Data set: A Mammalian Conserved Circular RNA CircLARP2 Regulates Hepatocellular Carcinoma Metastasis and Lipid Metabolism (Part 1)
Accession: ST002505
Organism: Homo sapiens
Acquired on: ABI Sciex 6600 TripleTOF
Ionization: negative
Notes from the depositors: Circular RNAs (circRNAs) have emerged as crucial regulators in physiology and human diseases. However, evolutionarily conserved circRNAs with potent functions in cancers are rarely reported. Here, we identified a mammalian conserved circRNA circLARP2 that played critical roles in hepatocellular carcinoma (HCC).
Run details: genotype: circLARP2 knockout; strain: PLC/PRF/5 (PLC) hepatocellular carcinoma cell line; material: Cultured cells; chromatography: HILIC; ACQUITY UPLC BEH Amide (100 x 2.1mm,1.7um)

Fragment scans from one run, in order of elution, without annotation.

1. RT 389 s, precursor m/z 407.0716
214.043 100
187.069 22
157.068 32
157.056 22
154.065 91
152.997 22
140.008 22
119.032 22
113.067 11
111.019 11
100.038 11
98.059 11
78.960 22
59.015 22

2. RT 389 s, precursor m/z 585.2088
585.212 22
430.148 22
409.160 22
409.106 32
408.186 22
408.154 100
349.095 32
247.051 11
188.074 11
187.069 22
158.054 11
157.060 22
154.070 11
100.042 22

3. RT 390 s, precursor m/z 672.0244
672.020 100
552.127 6
536.972 22
522.034 6
424.044 6
422.931 6
408.157 11
328.049 11
305.019 22
280.089 6
214.041 6
154.056 6
134.045 11
111.016 17

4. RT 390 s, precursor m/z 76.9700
76.974 67
59.976 100

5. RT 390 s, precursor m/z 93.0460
93.045 100

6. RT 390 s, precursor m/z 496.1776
179.058 2
154.059 100
137.038 2
93.045 3

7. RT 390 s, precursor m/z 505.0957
328.047 10
161.043 5
155.069 2
155.048 2
155.043 5
154.061 100
137.040 5
134.045 38
109.040 2
108.054 2
101.022 2
93.045 2
89.022 2
78.955 2

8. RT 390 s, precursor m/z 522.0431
522.044 30
442.064 30
424.070 30
408.018 45
346.064 59
328.042 100
211.011 30
210.999 59
192.988 45
174.973 45
154.066 30
134.045 74
96.969 45
78.961 59

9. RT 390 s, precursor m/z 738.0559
679.039 9
678.021 61
657.060 14
657.024 14
656.052 100
635.014 5
542.980 9
477.981 5
328.042 5
305.014 5
211.003 9
174.977 5
134.050 9
96.966 5

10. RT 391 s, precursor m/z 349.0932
349.095 33
319.079 33
247.053 33
193.031 33
188.944 33
188.936 33
171.009 67
154.059 100
145.032 33
113.021 33
101.027 33
85.029 33

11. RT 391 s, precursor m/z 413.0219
331.113 15
328.054 15
328.021 15
258.007 15
227.137 15
214.051 15
204.964 30
195.045 15
184.113 15
176.034 15
154.061 60
154.051 15
134.046 100

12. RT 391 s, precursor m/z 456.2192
375.077 50
269.123 50
241.728 25
235.018 25
212.047 25
190.067 25
176.040 25
160.055 25
154.070 50
154.059 100
145.064 50
134.043 50
118.047 25
114.058 25

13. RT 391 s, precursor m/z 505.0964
475.174 8
456.217 8
328.041 41
299.121 8
284.120 16
214.055 8
210.124 8
155.044 16
154.059 41
135.050 8
134.045 100
119.037 16

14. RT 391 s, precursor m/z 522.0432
424.064 28
402.189 28
346.046 28
328.044 43
272.967 28
211.003 57
192.988 28
174.973 28
158.928 28
135.044 14
134.048 78
96.976 28
78.960 100
62.968 14

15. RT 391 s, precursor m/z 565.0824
522.201 25
522.047 25
490.995 25
477.238 25
389.015 25
328.049 50
328.039 50
272.946 25
214.049 50
210.999 25
134.046 100

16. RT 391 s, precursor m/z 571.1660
571.163 100
511.134 16
460.076 16
409.106 16
401.099 16
319.072 16
289.058 16
247.066 32
214.041 16

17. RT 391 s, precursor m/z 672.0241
672.019 100
571.143 7
522.018 7
426.022 7
422.933 7
328.034 7
305.016 7
134.041 7
111.022 21

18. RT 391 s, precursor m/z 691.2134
691.216 100
672.019 14
631.015 7
629.001 7
571.163 7
527.009 7
349.090 7
304.999 7

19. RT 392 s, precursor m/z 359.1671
329.162 18
299.131 7
287.138 16
272.086 18
243.139 7
230.128 7
211.079 7
201.136 12
173.099 8
155.041 7
154.061 100
137.038 14
131.081 16
93.045 5

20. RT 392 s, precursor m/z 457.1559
375.085 47
270.133 16
212.066 16
212.058 47
195.061 16
195.051 47
194.048 47
190.067 100
176.042 31
154.064 47
118.047 62
101.019 16
74.024 16
59.018 31

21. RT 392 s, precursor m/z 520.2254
520.221 100
490.233 9
490.196 9
460.194 9
430.186 9
400.188 77
370.173 13
353.139 9
343.127 9
317.154 9
300.120 13
253.077 13
154.061 9
119.037 9

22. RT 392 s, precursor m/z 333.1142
315.048 19
213.014 31
188.926 6
171.007 98
156.080 6
156.070 25
156.056 12
155.071 12
155.055 19
154.059 37
152.994 100
138.976 6
96.967 6
78.961 43

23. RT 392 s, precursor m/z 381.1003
381.096 50
351.141 50
343.109 50
309.123 50
294.068 50
204.058 50
179.054 50
176.049 50
154.061 100
149.046 50
119.034 50
89.025 100
72.009 50

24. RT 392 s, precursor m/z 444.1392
381.096 33
329.137 33
154.065 33
87.012 67
61.989 100

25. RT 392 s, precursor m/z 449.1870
449.189 28
228.095 100
210.088 13
184.106 9
154.058 4
119.040 9
119.031 4
115.007 4
101.072 22
101.022 4
100.045 9
89.023 4
83.011 4
59.016 9

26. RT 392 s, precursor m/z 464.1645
449.192 67
434.167 33
434.141 100
404.130 67
381.955 33
374.134 67
347.111 33
329.091 33
311.098 33
229.100 33
228.100 100
154.063 67

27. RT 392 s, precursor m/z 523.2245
479.217 50
479.195 25
435.184 25
435.169 75
435.146 25
422.177 25
403.185 25
378.142 25
351.130 25
258.118 25
214.084 100
119.032 25
78.959 25

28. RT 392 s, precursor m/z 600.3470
600.343 100
557.319 20
556.314 100
525.275 20
154.059 20

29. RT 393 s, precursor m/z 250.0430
154.061 100
137.032 50
136.051 25
128.036 25
110.068 25
93.045 50
88.036 25
41.997 25

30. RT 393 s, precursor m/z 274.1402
200.143 25
176.044 25
170.123 25
158.125 75
145.100 100
87.009 50
81.045 25
73.036 25

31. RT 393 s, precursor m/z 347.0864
158.130 17
154.061 100
145.095 6
137.030 6
134.048 6
110.068 11
109.038 6
103.008 6
93.040 6
85.027 6

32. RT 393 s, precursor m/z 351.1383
204.914 6
188.934 13
154.059 100
137.035 19
136.053 6
131.079 13
108.060 6
93.045 6

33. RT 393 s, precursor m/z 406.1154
362.046 16
214.043 16
188.932 16
176.045 16
154.059 63
110.074 16
100.041 16
61.987 100
59.009 16

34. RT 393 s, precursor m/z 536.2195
531.156 5
492.155 5
405.151 5
405.131 5
369.109 5
359.164 9
351.133 19
351.104 9
329.142 5
193.041 5
155.069 5
154.061 100
119.034 9

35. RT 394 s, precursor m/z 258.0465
222.008 25
176.040 100
139.086 25
131.044 25
81.044 50
70.028 25
61.989 50

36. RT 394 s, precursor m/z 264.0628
176.055 50
154.059 100
137.038 75
110.074 25
93.042 50
81.049 50

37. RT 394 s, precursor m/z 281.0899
176.034 11
166.095 11
158.134 34
154.065 100
137.028 11
119.051 11
118.053 34
110.081 23
110.069 23
101.030 11
93.048 23
78.960 11
73.027 11
59.017 23

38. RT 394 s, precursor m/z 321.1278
219.107 20
154.056 40
119.034 40
111.022 40
101.026 40
100.037 100
89.022 100
83.011 20
71.020 20
59.017 100
55.022 20
41.998 20

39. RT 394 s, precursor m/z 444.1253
400.219 25
267.144 25
267.103 25
267.057 25
264.059 50
176.051 25
154.063 75
100.037 25
89.031 25
87.013 75
61.988 100

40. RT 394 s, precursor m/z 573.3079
543.287 100
472.226 40
410.075 20
409.057 20
394.234 20
351.114 40
351.091 20
313.136 20
241.174 20
241.163 20
148.045 20
145.056 20
131.045 20
114.055 20

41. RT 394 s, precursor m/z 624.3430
624.337 100
607.294 3
580.317 7
580.300 10
573.322 3
573.291 7
573.251 3
564.123 3
543.290 7
543.261 3
482.082 3
401.049 3

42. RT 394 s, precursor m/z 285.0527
156.008 100
83.010 14
74.023 14

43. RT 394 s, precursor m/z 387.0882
259.979 19
210.039 75
188.056 19
176.038 19
166.058 19
154.061 100
150.010 19
148.034 19
81.043 19

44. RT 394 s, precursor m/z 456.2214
456.218 100
375.077 67
299.135 67
269.127 100
269.116 67
212.056 67
165.041 33
154.066 67
150.022 67
145.061 67
118.050 100
115.051 33
114.055 67
59.010 33

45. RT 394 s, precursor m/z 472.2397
428.203 75
398.206 50
354.212 50
295.129 25
283.138 75
242.159 50
242.137 25
210.033 25
180.114 25
176.034 25
155.039 25
145.064 100
131.049 25
115.048 50

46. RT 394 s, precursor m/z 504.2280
504.226 67
428.209 100
283.129 33
258.039 33
186.119 67
179.049 67
145.066 67
130.085 33
119.031 33
114.055 67
101.023 33
96.008 67
87.008 33
59.013 67

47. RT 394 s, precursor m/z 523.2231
505.214 25
479.211 50
479.186 100
435.157 50
422.177 25
378.148 25
346.007 25
258.104 25
214.084 75
182.014 25
154.059 25
89.022 25

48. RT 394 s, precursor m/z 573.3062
573.305 97
543.300 100
409.069 10
351.101 20
298.152 10
241.176 30

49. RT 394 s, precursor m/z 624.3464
624.355 100
607.311 7
581.323 4
580.327 7
580.300 11
580.287 7
573.325 7
573.288 7
543.304 4
543.281 7
409.060 4

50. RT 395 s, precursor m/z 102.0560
61.988 100

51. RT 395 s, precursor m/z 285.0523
156.008 100
129.017 29
87.012 73

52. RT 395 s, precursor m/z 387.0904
387.089 25
210.039 75
192.025 50
188.052 25
176.053 25
166.048 25
156.008 25
154.061 100
137.040 50
134.043 25

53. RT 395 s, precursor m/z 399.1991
283.181 26
212.099 26
210.035 39
207.088 26
195.086 26
188.060 100
170.044 39
154.063 52
144.064 26
136.050 39
128.034 52
102.058 26
99.057 13
59.018 26

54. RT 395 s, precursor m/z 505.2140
505.214 100
475.202 13
461.183 13
284.130 20
220.079 13
210.120 13
196.097 7
160.062 20
154.063 13
153.072 7
119.034 13
100.038 13
89.019 7
59.014 20

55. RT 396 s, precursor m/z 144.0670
99.926 100

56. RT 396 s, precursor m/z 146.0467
61.988 100

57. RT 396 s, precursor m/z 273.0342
188.940 50
154.058 50
146.051 50
128.029 100
102.055 100
100.076 100
59.014 100

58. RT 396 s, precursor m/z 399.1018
283.188 15
210.035 30
195.096 15
188.052 100
176.045 15
170.053 30
166.057 15
154.059 15
144.066 15
136.050 15
136.038 15
128.033 37
114.055 15
59.011 15

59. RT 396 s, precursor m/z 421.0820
210.031 50
188.050 100
170.040 50
156.014 25
154.059 25
144.066 50
128.034 100
102.048 25
87.005 25
78.916 50
59.017 50

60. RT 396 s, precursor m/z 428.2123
354.217 67
256.099 100
204.960 33
188.054 67
170.038 33
155.041 33
154.066 67
145.069 100
145.061 67
115.053 100
114.052 67
97.037 33
87.009 33
59.009 33

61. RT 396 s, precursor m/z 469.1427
409.106 33
409.091 67
409.072 100
409.055 100
387.036 67
379.105 67
367.103 33
349.095 67
269.113 33
210.037 67
195.090 33
170.044 33
154.061 33
150.016 33

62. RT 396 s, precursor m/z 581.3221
581.320 100
549.291 11
505.309 11
469.120 11
426.141 21
409.057 11
355.234 21
339.151 11
332.720 11
225.100 11
225.077 11
181.108 11
150.083 11

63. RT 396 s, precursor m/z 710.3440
710.339 100
680.357 7
581.320 22
550.078 7
489.229 7
489.210 15
225.081 7
224.134 7
220.088 7
188.062 15

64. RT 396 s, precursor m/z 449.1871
367.063 29
228.106 100
210.090 43
192.072 29
184.102 14
179.047 29
176.045 14
154.059 14
127.047 14
119.037 14
101.079 29
100.047 29
100.038 43
59.011 14

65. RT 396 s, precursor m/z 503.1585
449.186 50
418.182 100
228.085 25
210.088 25
197.091 50
176.040 25
154.054 25
119.034 25
101.027 25
100.045 25
100.034 25
61.988 50

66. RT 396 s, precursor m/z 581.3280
581.330 100
563.306 4
549.317 4
549.294 4
418.173 4
405.148 4
355.223 4
339.156 4
225.090 4
225.073 4
181.100 7
154.056 4

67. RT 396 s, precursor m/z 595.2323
581.336 21
581.303 14
440.172 28
418.185 59
375.069 7
328.039 7
253.077 7
225.081 7
214.039 7
197.091 21
160.060 7
154.063 100
134.049 7
100.037 7

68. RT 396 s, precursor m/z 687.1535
687.162 100
633.011 50
609.172 75
511.137 75
467.144 75
433.169 75
433.152 100
431.125 50
399.160 75
208.999 25
203.016 25
170.024 25
169.030 50
169.019 25

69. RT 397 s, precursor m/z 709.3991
687.132 25
679.394 25
631.174 100
631.135 50
627.015 25
609.172 25
609.147 25
511.137 25
489.229 50
467.150 25
433.152 25
401.009 25
224.136 25
169.023 50

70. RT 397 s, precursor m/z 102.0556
61.986 100

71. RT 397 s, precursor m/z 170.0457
128.039 100

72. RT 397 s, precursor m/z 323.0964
186.031 5
168.025 63
154.061 100
146.044 66
137.022 5
136.048 5
128.032 26
122.017 5
110.069 5
108.053 5
102.055 26
93.040 5
88.034 5
59.011 5

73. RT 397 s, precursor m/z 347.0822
255.027 10
168.031 21
154.061 100
152.997 31
152.987 10
146.044 42
136.047 10
128.047 10
128.036 21
78.963 21

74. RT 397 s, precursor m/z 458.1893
359.036 67
325.104 67
307.113 67
299.084 67
237.093 100
202.070 67
179.049 100
153.060 67
136.043 33
129.020 33
127.053 67
96.015 67
96.005 33
87.008 67

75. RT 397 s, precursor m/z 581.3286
581.326 100
549.297 8
466.263 8
461.171 4
458.176 4
375.025 4
375.017 16
359.044 8
355.220 4
339.159 4
237.089 8
225.079 8
181.092 8
154.066 8

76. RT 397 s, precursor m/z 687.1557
687.155 100
643.173 31
643.152 31
609.179 77
609.144 31
581.330 82
511.124 31
433.158 62
431.133 31
399.174 46
209.008 31
170.026 15
169.021 46
143.047 15

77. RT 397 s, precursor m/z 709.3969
709.395 100
691.397 3
687.147 3
679.372 3
632.149 1
631.156 3
631.121 1
509.093 1
465.129 1
437.259 1
433.149 3
433.137 3
395.684 1
224.131 1

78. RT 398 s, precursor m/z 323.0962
168.027 75
154.063 100
146.046 76
137.035 6
136.053 6
128.034 16
122.019 6
102.055 16
101.023 3
100.044 9
93.042 3
87.004 3
78.955 3
42.000 6

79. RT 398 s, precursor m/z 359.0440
359.042 31
341.027 3
329.157 3
272.091 15
243.151 3
201.138 3
174.040 3
168.027 100
154.065 7
146.049 7
134.059 3
128.031 3
124.038 3
100.042 4

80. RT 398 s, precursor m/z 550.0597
550.055 35
381.138 4
372.998 4
360.035 6
359.044 100
329.150 6
285.118 4
173.057 4
168.036 4
143.047 7
100.042 4

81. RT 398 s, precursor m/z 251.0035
189.990 8
188.984 100
161.004 8
160.972 16
155.015 32
144.992 8
138.986 8
129.023 32
120.972 16
111.012 16
101.024 16
89.043 8
85.031 24
76.970 8

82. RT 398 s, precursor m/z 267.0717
189.003 3
188.980 3
129.023 8
89.022 3
87.010 100
74.007 3
70.033 3
59.016 5
57.035 9
43.020 3

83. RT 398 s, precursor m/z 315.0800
168.027 38
146.044 100
128.034 45
102.054 41
100.041 4

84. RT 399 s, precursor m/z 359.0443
359.042 50
341.038 4
272.086 6
174.036 3
168.029 100
100.040 4
88.038 3

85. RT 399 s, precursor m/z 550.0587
550.058 29
403.010 5
381.105 5
381.017 5
360.046 5
360.030 5
359.044 100
329.145 7
285.114 5
174.036 5
146.041 9
145.064 5
128.033 5
102.055 2

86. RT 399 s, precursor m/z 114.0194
71.016 100

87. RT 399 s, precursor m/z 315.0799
168.027 34
146.048 100
128.034 49
102.057 44
100.040 2

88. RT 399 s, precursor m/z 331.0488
313.034 12
295.016 4
257.195 4
202.018 4
202.004 9
183.989 5
171.009 12
168.027 36
153.001 5
146.046 100
128.042 38
102.058 41
100.041 5
78.961 19

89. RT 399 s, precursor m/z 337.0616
189.988 2
188.986 2
171.005 2
168.036 9
154.063 2
147.029 2
146.049 100
128.034 35
102.055 29
78.958 2

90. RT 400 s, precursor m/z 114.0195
71.018 100

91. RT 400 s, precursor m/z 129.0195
41.040 100
